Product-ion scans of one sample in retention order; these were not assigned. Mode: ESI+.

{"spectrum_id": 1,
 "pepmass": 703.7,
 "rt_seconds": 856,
 "mass_to_charge": [203.2,209.3,213.2,227.4,267.5,279.1,293.4,335.3,351.5,353.5,354.9,379.2,397.5,405.4,415.5,431.6,433.3,451.5,493.4,511.6,523.6,541.6,566.5,608.7,613.5,625.7,626.7,641.3,643.6,644.3,659.7,667.5,668.7,673.3,685.6,686.8],
 "RelativeIntensity": [5,8,5,10,6,6,7,7,5,5,6,12,25,12,7,8,18,44,5,7,6,5,5,6,9,9,67,5,9,10,14,5,6,11,100,48]}

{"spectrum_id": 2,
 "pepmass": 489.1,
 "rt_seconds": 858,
 "mass_to_charge": [188.1,207.2,210.1,214.8,234.2,253.2,254.6,265.1,367.3,371.0,373.0,401.4,414.9,427.3,437.4,440.6,444.1,446.0,447.0,447.9,449.8,450.4,453.8,455.3,457.4,459.0,462.6,467.1,470.8,471.6,472.3,479.7,480.6,481.3,482.7,483.6],
 "RelativeIntensity": [11,9,13,11,19,17,30,14,39,13,26,16,11,22,9,32,36,15,22,95,24,33,11,18,29,45,12,14,50,21,9,100,25,11,9,14]}

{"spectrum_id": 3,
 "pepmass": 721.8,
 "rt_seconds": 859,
 "mass_to_charge": [228.1,377.4,379.4,391.5,398.4,415.4,463.5,474.5,476.5,493.8,514.5,517.7,540.9,544.7,559.8,589.6,599.7,602.6,625.4,627.8,631.4,644.7,647.7,661.6,662.7,663.5,675.4,677.6,685.4,690.8,691.8,699.5,703.6,704.7,713.1,721.7],
 "RelativeIntensity": [5,10,5,7,8,10,8,5,8,5,9,7,4,10,7,17,8,6,6,8,30,7,9,4,10,10,8,33,11,10,5,14,100,7,12,8]}

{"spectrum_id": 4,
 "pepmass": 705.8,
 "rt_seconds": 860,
 "mass_to_charge": [307.6,317.4,335.0,350.3,363.5,399.3,417.5,435.3,452.9,453.7,513.6,553.8,594.2,627.6,628.5,644.3,645.6,646.8,647.6,661.6,662.5,669.5,670.7,673.5,687.5,688.7,697.8],
 "RelativeIntensity": [4,6,5,5,7,11,6,5,7,16,9,5,5,7,13,8,20,11,12,12,5,12,13,8,100,26,5]}

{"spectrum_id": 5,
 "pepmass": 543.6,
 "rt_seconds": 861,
 "mass_to_charge": [201.0,219.1,381.4,384.7,393.6,398.5,416.5,424.7,425.5,447.4,473.8,477.3,479.8,481.5,483.3,485.1,486.5,501.4,504.4,507.2,513.3,514.4,524.7,525.5,526.5,527.5,528.9,534.2,543.5],
 "RelativeIntensity": [24,44,9,4,5,17,100,6,10,9,4,6,10,5,10,8,5,13,19,37,8,8,24,21,8,7,7,48,15]}

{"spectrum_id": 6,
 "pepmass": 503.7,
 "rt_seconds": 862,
 "mass_to_charge": [163.0,227.2,243.7,281.2,283.5,287.3,299.3,323.3,325.2,341.2,376.4,377.5,395.3,399.9,402.2,409.7,410.5,413.5,415.1,424.4,433.0,437.4,443.6,446.2,449.4,457.3,467.4,471.2,473.4,485.4,487.9,488.8,491.8,494.7,495.5,503.8],
 "RelativeIntensity": [56,12,13,65,18,10,14,9,56,13,14,12,11,9,10,9,17,32,30,32,22,23,18,8,10,10,58,23,12,100,15,29,21,44,21,8]}

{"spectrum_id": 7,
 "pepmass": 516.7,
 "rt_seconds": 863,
 "mass_to_charge": [179.0,242.2,285.1,287.2,323.2,354.5,355.2,367.9,369.4,379.3,396.5,414.1,431.8,433.0,441.4,445.9,446.5,453.5,459.3,468.5,473.5,475.4,477.2,478.0,480.7,483.9,485.2,486.3,489.2,498.4,499.5,500.6,501.5,502.5,507.1,507.9],
 "RelativeIntensity": [5,8,8,5,8,10,34,5,5,10,7,7,6,5,44,6,7,8,9,58,6,6,49,14,6,7,13,5,8,20,100,11,15,6,17,7]}

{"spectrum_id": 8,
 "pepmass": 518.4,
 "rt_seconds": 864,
 "mass_to_charge": [161.9,199.1,286.4,318.6,329.3,348.6,356.5,372.3,375.4,380.1,392.2,393.3,403.4,409.8,418.1,425.7,430.0,436.9,438.0,459.9,465.9,474.0,479.7,481.2,482.6,486.2,488.2,492.7,493.4,496.1,500.2,501.4,502.5,503.2,508.9,509.8],
 "RelativeIntensity": [13,13,33,17,11,14,40,12,15,11,47,25,15,12,16,13,17,17,54,33,24,47,32,15,42,38,67,22,18,34,95,41,16,12,100,25]}

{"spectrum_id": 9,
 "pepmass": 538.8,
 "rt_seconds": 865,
 "mass_to_charge": [359.4,377.0,411.4,459.8,478.7,490.4,492.6,494.7,495.5,497.2,500.1,502.3,507.0,508.7,509.6,518.3,519.3,520.5,521.5,526.0,529.4,538.6],
 "RelativeIntensity": [6,5,6,5,5,4,7,5,6,6,4,5,6,18,12,100,19,27,8,4,4,11]}

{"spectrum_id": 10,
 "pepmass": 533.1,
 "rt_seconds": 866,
 "mass_to_charge": [219.3,221.2,281.4,360.9,364.3,371.2,375.3,382.6,383.6,397.3,400.7,401.6,408.1,412.4,429.1,439.8,443.0,447.4,453.3,457.3,467.1,470.8,471.5,483.6,485.1,494.3,496.4,497.3,502.4,503.2,505.3,506.0,511.0,514.6,515.5,523.4],
 "RelativeIntensity": [21,17,18,17,20,22,15,59,41,14,24,24,23,14,14,27,18,14,15,21,14,17,30,19,33,30,15,36,22,45,15,14,14,88,100,25]}

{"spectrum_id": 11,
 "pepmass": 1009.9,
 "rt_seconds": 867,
 "mass_to_charge": [313.2,427.3,463.4,628.7,802.7,816.6,823.5,830.6,847.7,919.9,973.7,991.9,1009.8],
 "RelativeIntensity": [17,6,8,13,100,29,4,8,8,9,17,56,58]}

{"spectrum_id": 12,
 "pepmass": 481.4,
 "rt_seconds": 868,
 "mass_to_charge": [318.3,319.2,320.3,396.2,437.4,463.3,481.4],
 "RelativeIntensity": [19,100,7,6,10,6,8]}

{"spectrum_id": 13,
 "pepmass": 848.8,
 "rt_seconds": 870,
 "mass_to_charge": [301.1,302.3,770.8,788.8,804.6,830.7,831.7],
 "RelativeIntensity": [8,4,6,14,6,100,15]}

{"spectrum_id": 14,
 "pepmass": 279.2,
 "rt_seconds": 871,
 "mass_to_charge": [159.0,173.0,177.0,187.1,191.0,201.1,211.1,215.1,219.1,229.2,247.0,247.9,261.2],
 "RelativeIntensity": [8,5,4,37,8,17,7,92,19,15,100,4,8]}

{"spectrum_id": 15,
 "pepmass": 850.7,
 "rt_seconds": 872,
 "mass_to_charge": [772.7,790.7,814.8,832.7,833.8],
 "RelativeIntensity": [15,6,7,100,11]}

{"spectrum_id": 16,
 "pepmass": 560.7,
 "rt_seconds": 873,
 "mass_to_charge": [265.1,271.3,307.2,309.3,311.3,362.1,366.4,374.9,380.2,386.3,392.4,397.4,398.5,399.4,408.3,432.9,444.6,457.8,466.0,474.8,484.7,495.5,501.4,503.6,510.3,514.5,518.9,524.3,528.3,530.9,532.3,542.6,543.4,544.6,551.7,560.5],
 "RelativeIntensity": [8,7,7,7,13,10,8,7,7,7,9,20,19,47,6,11,9,11,6,7,12,10,7,17,11,20,19,11,9,17,9,100,22,13,27,30]}

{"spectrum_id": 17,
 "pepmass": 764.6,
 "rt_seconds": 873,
 "mass_to_charge": [415.4,479.3,493.4,528.6,546.6,632.5,660.6,686.6,702.7,704.7,720.7,728.7,746.6,747.7],
 "RelativeIntensity": [4,26,6,11,7,10,19,8,11,45,44,9,100,4]}

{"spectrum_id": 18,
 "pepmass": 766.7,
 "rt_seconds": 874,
 "mass_to_charge": [479.3,512.7,530.5,616.5,634.8,644.6,670.6,688.6,704.7,706.5,722.7,730.7,748.7],
 "RelativeIntensity": [6,5,10,9,4,4,10,28,9,21,8,9,100]}

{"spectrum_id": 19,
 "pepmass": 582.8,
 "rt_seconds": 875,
 "mass_to_charge": [287.3,288.2,347.4,359.4,390.2,420.3,448.4,449.2,450.4,451.3,458.9,468.2,496.3,501.5,506.8,508.2,513.6,522.6,523.3,525.7,538.8,546.5,547.2,550.4,553.4,557.6,560.3,562.6,563.4,564.5,565.5,571.2,573.6,582.6],
 "RelativeIntensity": [7,29,6,4,5,18,4,13,7,16,6,4,9,6,11,11,9,4,6,20,16,6,4,8,6,11,7,100,28,28,18,6,18,60]}

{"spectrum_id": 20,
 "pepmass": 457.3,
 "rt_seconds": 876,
 "mass_to_charge": [275.3,295.1,329.6,339.2,340.2,353.7,365.4,366.3,376.5,383.3,384.4,390.1,395.1,397.6,411.3,413.2,418.4,421.2,425.4,426.2,427.4,428.1,429.4,439.3,440.4,448.1,448.9,457.4],
 "RelativeIntensity": [5,54,4,84,15,16,100,14,6,87,20,5,8,4,6,6,16,9,8,7,51,4,6,83,17,27,5,12]}

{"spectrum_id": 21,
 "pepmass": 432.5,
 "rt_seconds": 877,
 "mass_to_charge": [156.1,258.2,299.5,335.4,340.6,344.1,353.7,355.0,357.2,361.7,365.3,369.0,372.3,374.5,378.7,380.1,383.5,386.0,388.4,389.5,391.6,395.7,396.4,397.5,400.3,402.1,402.8,409.6,411.0,412.2,413.3,414.5,415.5,418.6,422.8,423.6],
 "RelativeIntensity": [10,10,7,8,7,6,8,9,6,9,9,6,11,9,5,7,10,7,24,12,10,11,13,14,7,14,5,49,12,6,70,32,10,23,9,100]}

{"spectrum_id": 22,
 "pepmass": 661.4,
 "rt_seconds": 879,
 "mass_to_charge": [255.3,337.3,377.1,379.3,393.1,397.4,405.2,409.5,415.4,433.5,435.6,451.5,469.4,493.6,499.0,511.4,513.8,517.5,525.4,529.5,559.7,565.1,565.7,570.8,583.6,599.7,601.5,602.7,625.6,626.7,631.7,643.6,644.6,651.9,661.7],
 "RelativeIntensity": [6,4,5,30,4,26,6,7,13,58,4,47,27,18,4,60,5,6,6,30,5,4,5,6,61,20,100,5,6,7,10,67,6,5,15]}

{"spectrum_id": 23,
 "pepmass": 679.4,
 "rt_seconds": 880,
 "mass_to_charge": [308.8,321.3,337.5,377.5,384.5,415.3,433.5,451.3,469.5,488.6,493.6,506.7,511.4,529.8,533.7,545.8,553.4,572.7,583.9,595.6,600.4,601.5,602.1,617.7,619.6,621.7,635.7,639.7,641.4,643.7,650.3,651.5,660.9,661.6,662.7,670.3],
 "RelativeIntensity": [7,17,8,7,8,14,7,32,14,9,9,9,9,8,12,6,8,6,8,15,14,32,9,19,95,7,19,8,8,12,11,8,24,100,8,17]}

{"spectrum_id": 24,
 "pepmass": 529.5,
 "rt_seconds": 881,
 "mass_to_charge": [335.2,353.3,379.4,397.4,413.2,415.5,433.5,451.5,463.2,469.5,486.6,487.9,489.9,490.5,493.4,498.9,499.5,502.0,506.9,509.3,511.4,520.1],
 "RelativeIntensity": [7,5,21,22,6,16,39,65,5,100,8,28,15,16,12,6,7,4,5,5,72,14]}

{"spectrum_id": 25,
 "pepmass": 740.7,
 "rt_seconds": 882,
 "mass_to_charge": [504.7,530.6,548.6,636.6,662.6,680.1,680.7,696.5,722.4],
 "RelativeIntensity": [8,56,100,4,46,6,100,4,4]}

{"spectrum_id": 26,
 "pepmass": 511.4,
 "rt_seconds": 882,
 "mass_to_charge": [379.4,395.4,397.3,415.5,433.5,451.4,475.5,481.3,493.4,502.0],
 "RelativeIntensity": [12,4,7,12,61,100,4,5,43,12]}

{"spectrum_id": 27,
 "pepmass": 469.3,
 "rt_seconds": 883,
 "mass_to_charge": [379.4,391.8,393.6,397.5,415.6,423.6,433.4,439.1,451.4,460.5],
 "RelativeIntensity": [11,4,5,15,7,7,33,8,100,4]}

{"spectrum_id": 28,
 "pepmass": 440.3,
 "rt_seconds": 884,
 "mass_to_charge": [184.0,215.2,256.9,278.3,284.2,309.1,324.7,336.4,340.5,342.4,365.6,366.8,368.7,372.5,377.3,380.5,385.3,389.0,392.2,395.5,398.3,400.8,404.3,405.4,408.1,409.7,410.6,411.7,413.5,417.1,417.9,421.7,422.4,427.8,430.8,431.6],
 "RelativeIntensity": [79,7,7,7,6,12,10,16,7,12,28,7,9,8,10,7,15,8,8,15,8,14,10,9,6,15,14,28,7,32,24,25,100,14,94,31]}

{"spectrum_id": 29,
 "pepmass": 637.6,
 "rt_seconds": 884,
 "mass_to_charge": [223.1,253.2,255.2,269.3,273.1,287.2,295.3,309.3,319.4,327.3,373.7,375.4,377.4,379.3,393.3,395.4,397.4,411.5,415.4,420.5,425.6,433.5,451.6,457.5,460.5,469.6,475.3,476.5,487.5,513.4,547.4,564.3,565.4,601.6,619.6,623.4],
 "RelativeIntensity": [8,7,7,11,9,8,9,10,12,11,12,7,11,21,31,15,63,16,68,20,9,46,96,8,14,79,8,16,17,9,10,11,11,34,100,13]}

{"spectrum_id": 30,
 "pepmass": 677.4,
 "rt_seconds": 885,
 "mass_to_charge": [449.5,527.5,617.7,619.5,633.6,648.7,659.6],
 "RelativeIntensity": [11,4,21,9,7,9,100]}

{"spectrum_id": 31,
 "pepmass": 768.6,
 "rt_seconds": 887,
 "mass_to_charge": [531.6,532.7,607.5,636.7,664.7,672.7,690.5,699.7,706.7,707.6,708.6,724.8,732.7,750.7],
 "RelativeIntensity": [4,9,26,6,5,8,41,8,14,5,25,11,8,100]}

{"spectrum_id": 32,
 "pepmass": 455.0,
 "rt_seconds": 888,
 "mass_to_charge": [188.2,283.7,287.2,289.3,293.2,316.5,319.3,345.8,351.3,352.5,365.1,376.1,376.8,378.1,383.3,387.9,393.4,397.2,402.6,404.0,409.2,411.5,412.4,415.5,418.0,418.8,419.6,424.9,426.8,432.6,433.6,435.4,436.5,437.5,445.7,446.4],
 "RelativeIntensity": [7,9,10,6,16,6,5,8,11,7,11,8,14,8,13,17,8,11,6,5,6,92,9,7,6,6,17,16,10,100,15,6,53,62,42,13]}

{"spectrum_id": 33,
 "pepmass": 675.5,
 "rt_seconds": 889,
 "mass_to_charge": [559.6,617.5,657.6],
 "RelativeIntensity": [11,11,100]}

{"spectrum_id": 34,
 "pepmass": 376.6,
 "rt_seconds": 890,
 "mass_to_charge": [187.1,239.3,263.6,271.3,272.5,299.4,301.2,306.5,313.4,314.7,316.4,319.3,325.6,327.2,331.6,332.6,333.5,337.7,339.8,341.0,341.8,344.3,346.2,348.7,353.5,354.6,355.5,356.3,358.3,359.3,361.3,362.6,367.7,368.9,370.6],
 "RelativeIntensity": [11,5,4,4,4,4,7,11,5,4,7,38,15,11,6,5,24,7,8,21,5,5,12,9,14,17,9,8,16,29,4,33,100,7,5]}

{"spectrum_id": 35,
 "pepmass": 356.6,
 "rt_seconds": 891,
 "mass_to_charge": [130.0,136.9,157.0,178.2,198.2,203.2,242.2,244.0,262.2,267.2,268.1,269.2,274.2,286.7,290.9,298.5,300.0,306.7,307.5,310.3,311.0,311.9,315.2,319.8,320.9,324.5,325.2,327.2,329.8,333.7,334.4,338.2,339.1,342.7,347.1,347.8],
 "RelativeIntensity": [13,11,8,6,8,9,9,14,16,17,23,18,6,7,14,12,8,6,10,11,7,7,7,12,12,7,8,12,10,8,24,26,43,12,37,100]}

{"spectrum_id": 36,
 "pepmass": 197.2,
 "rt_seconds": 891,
 "mass_to_charge": [135.0,161.1,179.0],
 "RelativeIntensity": [59,16,100]}

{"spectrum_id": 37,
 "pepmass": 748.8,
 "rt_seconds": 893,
 "mass_to_charge": [244.1,262.1,379.4,397.4,451.5,469.4,487.7,616.6,672.7,688.6,689.5,704.6,705.5,712.6,730.5,731.5],
 "RelativeIntensity": [9,10,5,5,16,17,6,6,5,5,17,45,10,9,100,11]}

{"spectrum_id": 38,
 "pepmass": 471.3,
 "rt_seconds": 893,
 "mass_to_charge": [177.0,199.0,204.9,217.1,277.1,295.3,309.3,411.3,412.8,414.3,431.1,432.2,435.4,440.9,441.6,452.9,453.5,462.3],
 "RelativeIntensity": [4,100,7,5,20,75,56,5,7,8,14,15,17,32,36,12,38,29]}

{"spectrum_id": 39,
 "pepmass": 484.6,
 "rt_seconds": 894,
 "mass_to_charge": [177.2,216.7,289.0,290.2,321.3,323.1,346.4,357.6,381.3,399.4,405.1,406.7,424.4,425.2,427.3,430.4,432.8,433.6,436.8,440.8,441.5,442.9,443.9,445.2,446.0,446.9,448.2,452.4,453.2,454.7,462.2,462.9,466.4,467.4,468.8,475.6],
 "RelativeIntensity": [13,7,10,8,15,25,7,8,40,14,13,20,9,7,19,9,9,8,11,26,100,9,82,19,17,19,35,11,19,70,29,12,72,14,7,96]}

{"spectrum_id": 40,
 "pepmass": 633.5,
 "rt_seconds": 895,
 "mass_to_charge": [367.4,411.4,447.3,465.6,483.5,501.6,543.5,597.7,604.5,605.2,615.7],
 "RelativeIntensity": [4,21,4,7,16,10,100,10,6,4,80]}

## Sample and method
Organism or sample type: Actaea racemosa
Instrument: LTQ XL
Preparation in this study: Plant material and supplements extracted; some extracts fractionated by water-methanol steps; analysed by LC-MS/MS on an LTQ XL.
Material: seed extract
Title: Analysis of botanicals and botanical supplements by LC-MS/MS-based molecular networking: approaches for annotating plant metabolites and authentication
